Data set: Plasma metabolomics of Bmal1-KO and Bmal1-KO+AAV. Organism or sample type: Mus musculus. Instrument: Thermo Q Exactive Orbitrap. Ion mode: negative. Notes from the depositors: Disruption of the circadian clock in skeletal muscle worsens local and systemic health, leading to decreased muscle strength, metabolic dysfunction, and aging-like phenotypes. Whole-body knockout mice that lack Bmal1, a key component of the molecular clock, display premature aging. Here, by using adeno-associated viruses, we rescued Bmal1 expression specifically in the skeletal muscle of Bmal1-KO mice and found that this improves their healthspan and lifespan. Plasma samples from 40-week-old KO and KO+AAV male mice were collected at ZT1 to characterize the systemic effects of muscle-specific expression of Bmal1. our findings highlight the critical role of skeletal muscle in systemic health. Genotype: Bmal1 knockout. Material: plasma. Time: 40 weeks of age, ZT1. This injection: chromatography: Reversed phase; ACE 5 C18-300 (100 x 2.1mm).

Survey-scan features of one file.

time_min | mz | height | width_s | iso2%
12.03 | 311.150 | 1.5e5 | 3 | -
12.03 | 606.341 | 1.3e5 | 3 | 8
12.03 | 305.082 | 1.1e5 | 3 | -
12.05 | 295.155 | 1.7e5 | 3 | -
12.05 | 316.947 | 1.6e5 | 77 | -
12.05 | 524.278 | 1.1e5 | 5 | -
12.07 | 215.010 | 1.4e5 | 90 | -
12.07 | 401.293 | 1.2e5 | 3 | 36
12.08 | 411.322 | 2.7e5 | 3 | 4
12.10 | 227.165 | 9.3e4 | 6 | -
12.10 | 325.165 | 2.0e5 | 4 | -
12.11 | 279.158 | 2.5e5 | 3 | -
12.13 | 201.149 | 3.1e5 | 3 | -
12.15 | 255.160 | 5.3e5 | 3 | -
12.15 | 243.196 | 1.6e5 | 3 | -
12.16 | 281.137 | 2.8e5 | 3 | -
12.19 | 377.158 | 2.0e5 | 3 | -
12.20 | 524.278 | 2.4e5 | 4 | 6
12.20 | 279.159 | 1.9e5 | 3 | -
12.22 | 177.092 | 2.0e5 | 3 | -
12.22 | 199.134 | 1.5e5 | 3 | -
12.22 | 241.181 | 1.0e5 | 9 | -
12.23 | 251.129 | 1.2e5 | 7 | -
12.23 | 236.105 | 4.6e5 | 3 | -
12.23 | 221.154 | 3.7e5 | 3 | -
12.23 | 236.141 | 2.5e5 | 4 | -
12.23 | 429.150 | 1.7e5 | 3 | -
12.23 | 220.146 | 1.6e5 | 3 | -
12.23 | 273.207 | 1.0e5 | 3 | -
12.24 | 395.243 | 1.4e5 | 3 | -
12.24 | 281.137 | 2.0e5 | 3 | -
12.25 | 267.160 | 1.8e5 | 4 | -
12.26 | 354.174 | 1.2e5 | 3 | -
12.26 | 385.223 | 3.4e5 | 3 | 4
12.26 | 165.055 | 1.2e5 | 3 | -
12.27 | 223.170 | 1.2e5 | 3 | -
12.27 | 269.176 | 1.1e5 | 5 | -
12.29 | 239.165 | 3.8e5 | 3 | -
12.29 | 237.149 | 3.0e5 | 4 | -
12.29 | 325.165 | 1.5e5 | 8 | -
